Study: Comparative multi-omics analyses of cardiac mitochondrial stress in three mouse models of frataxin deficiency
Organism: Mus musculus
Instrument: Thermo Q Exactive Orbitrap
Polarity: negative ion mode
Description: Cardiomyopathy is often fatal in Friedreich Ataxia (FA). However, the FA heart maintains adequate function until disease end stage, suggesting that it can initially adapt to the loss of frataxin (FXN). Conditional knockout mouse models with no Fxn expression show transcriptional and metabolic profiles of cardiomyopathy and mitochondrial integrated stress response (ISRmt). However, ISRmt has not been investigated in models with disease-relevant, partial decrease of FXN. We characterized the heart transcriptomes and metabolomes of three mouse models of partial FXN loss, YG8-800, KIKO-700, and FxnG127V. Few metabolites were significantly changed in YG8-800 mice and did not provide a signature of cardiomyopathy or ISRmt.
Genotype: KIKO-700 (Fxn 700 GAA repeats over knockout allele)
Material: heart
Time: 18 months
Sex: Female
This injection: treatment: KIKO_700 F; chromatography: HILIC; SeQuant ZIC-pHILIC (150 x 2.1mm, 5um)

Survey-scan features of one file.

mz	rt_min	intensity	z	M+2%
135.031	0.15	6.4e4	-	-
172.958	0.20	1.4e4	-	-
107.008	0.22	1.4e4	-	-
128.018	0.22	1.3e4	-	-
125.900	0.27	1.6e4	-	-
177.055	0.29	1.4e4	-	-
214.072	0.31	1.3e4	-	-
303.037	0.33	1.4e4	-	-
179.902	0.35	1.6e4	-	-
128.040	0.38	2.8e4	-	-
149.947	0.38	2.7e4	-	-
431.047	0.40	1.6e4	-	-
116.043	0.44	1.7e4	-	-
193.025	0.46	1.5e4	-	-
125.900	0.49	1.8e4	-	-
417.321	0.49	1.6e4	-	-
118.030	0.49	1.3e4	-	-
112.023	0.51	3.1e4	-	-
150.005	0.53	1.8e4	-	-
173.056	0.53	1.6e4	-	-
239.067	0.53	1.5e4	-	-
187.015	0.53	1.3e4	-	-
121.041	0.55	4.1e4	-	-
150.044	0.55	2.1e4	-	-
205.071	0.55	1.5e4	-	-
110.044	0.55	1.3e4	-	-
121.031	0.57	1.6e4	-	-
151.008	0.62	1.7e4	-	-
113.989	0.62	1.5e4	-	-
119.025	0.64	1.8e4	-	-
147.963	0.64	1.5e4	-	-
156.049	0.64	1.3e4	-	-
148.999	0.64	1.3e4	-	-
109.008	0.66	4.4e4	-	-
151.021	0.66	1.5e4	-	-
192.990	0.66	1.3e4	-	-
193.014	0.68	1.5e4	-	-
225.040	0.71	1.7e4	-	-
201.113	0.73	1.6e4	-	-
147.946	0.73	1.3e4	-	-
